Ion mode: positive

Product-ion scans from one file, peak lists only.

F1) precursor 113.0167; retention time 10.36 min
big peaks (30-100%) at m/z 90.0008 / 99.0061.

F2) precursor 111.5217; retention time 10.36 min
big peaks (30-100%) at m/z 88.0042 / 89.0019 / 97.0095 / 98.0073.
small peaks (0-10%) at m/z 70.9418 / 78.9990 / 79.9967 / 106.0146 / 107.0122.

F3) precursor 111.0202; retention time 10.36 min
big peaks (30-100%) at m/z 88.0043 / 97.0096.
small peaks (0-10%) at m/z 78.9989 / 106.0148.

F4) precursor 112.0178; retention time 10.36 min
big peaks (30-100%) at m/z 89.0019 / 98.0072.
small peaks (0-10%) at m/z 70.9418 / 79.9967 / 88.0042 / 97.0095 / 107.0126.

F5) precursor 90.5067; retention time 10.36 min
big peaks (30-100%) at m/z 88.0043.

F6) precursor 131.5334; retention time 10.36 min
big peaks (30-100%) at m/z 90.9033.

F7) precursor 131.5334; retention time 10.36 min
big peaks (30-100%) at m/z 90.9032.

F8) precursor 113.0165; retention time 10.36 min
big peaks (30-100%) at m/z 71.9402 / 71.9518 / 90.0006 / 99.0059.

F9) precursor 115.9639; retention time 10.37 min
big peaks (30-100%) at m/z 74.9376 / 92.9481 / 115.9640.
mid-size peaks (10-30%) at m/z 60.0446.

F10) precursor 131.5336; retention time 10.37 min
big peaks (30-100%) at m/z 86.0965 / 90.9034 / 99.0034 / 122.0194.

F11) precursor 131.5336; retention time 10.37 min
big peaks (30-100%) at m/z 90.9034.
mid-size peaks (10-30%) at m/z 86.0965.

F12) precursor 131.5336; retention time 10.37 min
big peaks (30-100%) at m/z 86.0965 / 90.9034.

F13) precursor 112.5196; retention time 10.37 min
big peaks (30-100%) at m/z 89.0019 / 98.0072.
mid-size peaks (10-30%) at m/z 90.0007 / 99.0059.
small peaks (0-10%) at m/z 71.9402.

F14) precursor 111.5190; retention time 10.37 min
big peaks (30-100%) at m/z 88.0043 / 89.0020 / 97.0096 / 98.0073.
small peaks (0-10%) at m/z 70.9419 / 78.9991 / 106.0149 / 107.0127.

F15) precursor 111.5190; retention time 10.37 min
big peaks (30-100%) at m/z 88.0043 / 89.0020 / 97.0096 / 98.0073.
small peaks (0-10%) at m/z 70.9418 / 106.0148.

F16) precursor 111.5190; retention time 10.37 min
big peaks (30-100%) at m/z 88.0043 / 89.0020 / 97.0096 / 98.0073.
small peaks (0-10%) at m/z 70.9419.

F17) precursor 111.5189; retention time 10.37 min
big peaks (30-100%) at m/z 88.0043 / 89.0019 / 97.0096 / 98.0072.
small peaks (0-10%) at m/z 57.9350 / 70.9418 / 78.9990 / 106.0147 / 107.0124.

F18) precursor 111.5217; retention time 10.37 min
big peaks (30-100%) at m/z 88.0042 / 89.0019 / 97.0095 / 98.0071.
small peaks (0-10%) at m/z 70.9418.

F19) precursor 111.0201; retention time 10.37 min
big peaks (30-100%) at m/z 88.0042 / 97.0095.
small peaks (0-10%) at m/z 78.9988 / 106.0148.

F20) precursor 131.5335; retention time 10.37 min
big peaks (30-100%) at m/z 86.0964 / 90.9032 / 99.0033 / 122.0192.

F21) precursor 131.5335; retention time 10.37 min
big peaks (30-100%) at m/z 90.9033.
mid-size peaks (10-30%) at m/z 86.0964.

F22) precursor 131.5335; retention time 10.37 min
big peaks (30-100%) at m/z 90.9032.
mid-size peaks (10-30%) at m/z 86.0964.

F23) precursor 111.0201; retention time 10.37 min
big peaks (30-100%) at m/z 88.0042 / 97.0095.
small peaks (0-10%) at m/z 78.9988 / 106.0147.

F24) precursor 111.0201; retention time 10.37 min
big peaks (30-100%) at m/z 88.0042 / 97.0095.
small peaks (0-10%) at m/z 78.9987 / 87.0040 / 106.0148.

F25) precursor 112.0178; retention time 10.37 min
big peaks (30-100%) at m/z 89.0019 / 98.0072.
small peaks (0-10%) at m/z 70.9418 / 88.0043 / 97.0096 / 107.0124.

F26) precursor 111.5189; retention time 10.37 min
big peaks (30-100%) at m/z 88.0042 / 89.0019 / 97.0095 / 98.0072.
small peaks (0-10%) at m/z 70.9418 / 106.0148.

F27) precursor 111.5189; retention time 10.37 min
big peaks (30-100%) at m/z 88.0043 / 89.0020 / 97.0096 / 98.0072.
small peaks (0-10%) at m/z 70.9419.

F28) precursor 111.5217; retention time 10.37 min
big peaks (30-100%) at m/z 88.0042 / 89.0019 / 97.0095 / 98.0072.
small peaks (0-10%) at m/z 70.9418.

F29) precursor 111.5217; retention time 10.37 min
big peaks (30-100%) at m/z 88.0043 / 89.0020 / 97.0096 / 98.0072.
small peaks (0-10%) at m/z 70.9419.

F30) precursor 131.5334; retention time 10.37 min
big peaks (30-100%) at m/z 90.9033.
mid-size peaks (10-30%) at m/z 86.0964 / 108.9139.

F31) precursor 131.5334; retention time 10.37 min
big peaks (30-100%) at m/z 86.0964 / 90.9033 / 99.0032 / 122.0192.

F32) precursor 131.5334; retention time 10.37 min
big peaks (30-100%) at m/z 90.9032.
mid-size peaks (10-30%) at m/z 86.0964.

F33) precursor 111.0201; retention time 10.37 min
big peaks (30-100%) at m/z 88.0042 / 97.0096.
small peaks (0-10%) at m/z 78.9990 / 106.0147.

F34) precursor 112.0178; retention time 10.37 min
big peaks (30-100%) at m/z 89.0019 / 98.0072.
mid-size peaks (10-30%) at m/z 100.5099.
small peaks (0-10%) at m/z 70.9418.

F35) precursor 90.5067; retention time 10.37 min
big peaks (30-100%) at m/z 88.0042.

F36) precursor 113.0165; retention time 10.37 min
big peaks (30-100%) at m/z 71.9403 / 71.9519 / 90.0008 / 99.0060.

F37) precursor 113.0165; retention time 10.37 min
big peaks (30-100%) at m/z 90.0007 / 99.0060.

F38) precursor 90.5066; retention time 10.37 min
big peaks (30-100%) at m/z 88.0042.

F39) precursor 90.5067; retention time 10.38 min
big peaks (30-100%) at m/z 88.0042.

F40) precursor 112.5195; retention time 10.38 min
big peaks (30-100%) at m/z 89.0020 / 98.0073.
mid-size peaks (10-30%) at m/z 90.0007 / 99.0059.
small peaks (0-10%) at m/z 71.9402.

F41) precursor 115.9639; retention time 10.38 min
big peaks (30-100%) at m/z 74.9376 / 92.9481.
mid-size peaks (10-30%) at m/z 60.0446 / 70.0652 / 115.9641.

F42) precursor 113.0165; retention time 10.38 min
big peaks (30-100%) at m/z 71.9403 / 71.9519 / 90.0007 / 99.0060.

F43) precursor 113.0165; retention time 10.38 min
big peaks (30-100%) at m/z 90.0007 / 99.0059.
mid-size peaks (10-30%) at m/z 71.9402.

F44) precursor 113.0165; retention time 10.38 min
big peaks (30-100%) at m/z 71.9519.

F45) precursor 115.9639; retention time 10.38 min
big peaks (30-100%) at m/z 74.9376 / 92.9481 / 115.9641.
mid-size peaks (10-30%) at m/z 60.0446 / 70.0652.

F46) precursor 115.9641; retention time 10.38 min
big peaks (30-100%) at m/z 74.9376 / 92.9482.
mid-size peaks (10-30%) at m/z 60.0446 / 70.0653 / 115.9642.

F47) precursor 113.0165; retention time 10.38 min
big peaks (30-100%) at m/z 71.9403 / 71.9519 / 90.0008 / 99.0060.

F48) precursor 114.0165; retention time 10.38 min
big peaks (30-100%) at m/z 72.9372 / 90.9477.
small peaks (0-10%) at m/z 91.0006 / 100.0059 / 108.9583.

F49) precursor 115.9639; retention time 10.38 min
big peaks (30-100%) at m/z 74.9376 / 92.9481 / 115.9641.
mid-size peaks (10-30%) at m/z 60.0446.

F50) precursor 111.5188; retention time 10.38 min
big peaks (30-100%) at m/z 88.0042 / 89.0019 / 97.0095 / 98.0072.
small peaks (0-10%) at m/z 57.9350 / 70.9418 / 78.9989 / 79.9964 / 106.0148 / 107.0123.

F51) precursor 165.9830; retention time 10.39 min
big peaks (30-100%) at m/z 142.9672.
small peaks (0-10%) at m/z 165.9831.

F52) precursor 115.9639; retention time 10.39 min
big peaks (30-100%) at m/z 74.9375 / 92.9480.
mid-size peaks (10-30%) at m/z 60.0445 / 115.9640.
small peaks (0-10%) at m/z 70.0651.

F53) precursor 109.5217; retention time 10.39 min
big peaks (30-100%) at m/z 87.0041.
mid-size peaks (10-30%) at m/z 86.5056 / 96.0094 / 98.5122.
small peaks (0-10%) at m/z 77.9988.

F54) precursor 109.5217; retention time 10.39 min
big peaks (30-100%) at m/z 87.0041.
mid-size peaks (10-30%) at m/z 96.0094.
small peaks (0-10%) at m/z 77.9988 / 98.5120.

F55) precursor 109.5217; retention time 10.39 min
big peaks (30-100%) at m/z 87.0042.
mid-size peaks (10-30%) at m/z 96.0095.

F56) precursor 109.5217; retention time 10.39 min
big peaks (30-100%) at m/z 87.0042.

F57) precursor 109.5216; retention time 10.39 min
big peaks (30-100%) at m/z 87.0040.
mid-size peaks (10-30%) at m/z 77.9987 / 96.0093.
small peaks (0-10%) at m/z 86.0063.

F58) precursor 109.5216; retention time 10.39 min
big peaks (30-100%) at m/z 87.0041.
mid-size peaks (10-30%) at m/z 77.9986 / 96.0093 / 98.5120.
small peaks (0-10%) at m/z 86.5055.

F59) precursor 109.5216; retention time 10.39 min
big peaks (30-100%) at m/z 87.0041.
mid-size peaks (10-30%) at m/z 96.0093.

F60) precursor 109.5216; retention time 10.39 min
big peaks (30-100%) at m/z 87.0041.

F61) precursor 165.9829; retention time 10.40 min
big peaks (30-100%) at m/z 142.9670.
small peaks (0-10%) at m/z 165.9828.

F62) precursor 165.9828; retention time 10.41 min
big peaks (30-100%) at m/z 142.9669.
small peaks (0-10%) at m/z 165.9828.

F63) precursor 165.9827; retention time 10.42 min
big peaks (30-100%) at m/z 142.9669.

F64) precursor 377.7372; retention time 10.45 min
big peaks (30-100%) at m/z 377.3193 / 377.7379.

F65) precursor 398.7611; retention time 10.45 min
big peaks (30-100%) at m/z 311.1891 / 321.2097 / 339.2205.
mid-size peaks (10-30%) at m/z 86.0964 / 398.7613.

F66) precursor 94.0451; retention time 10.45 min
big peaks (30-100%) at m/z 71.0292.
mid-size peaks (10-30%) at m/z 80.0344.

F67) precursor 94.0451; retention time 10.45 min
big peaks (30-100%) at m/z 71.0292.

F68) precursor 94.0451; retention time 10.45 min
big peaks (30-100%) at m/z 71.0291.

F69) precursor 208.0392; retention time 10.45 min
big peaks (30-100%) at m/z 84.9597 / 143.9969.

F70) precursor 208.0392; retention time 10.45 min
big peaks (30-100%) at m/z 84.9597 / 143.9969.

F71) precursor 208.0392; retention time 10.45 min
big peaks (30-100%) at m/z 84.9597 / 202.9619.

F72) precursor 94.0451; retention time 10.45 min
big peaks (30-100%) at m/z 71.0292.
mid-size peaks (10-30%) at m/z 80.0343.

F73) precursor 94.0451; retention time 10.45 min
big peaks (30-100%) at m/z 71.0292.
mid-size peaks (10-30%) at m/z 80.0344.

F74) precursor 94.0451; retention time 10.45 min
big peaks (30-100%) at m/z 71.0291.
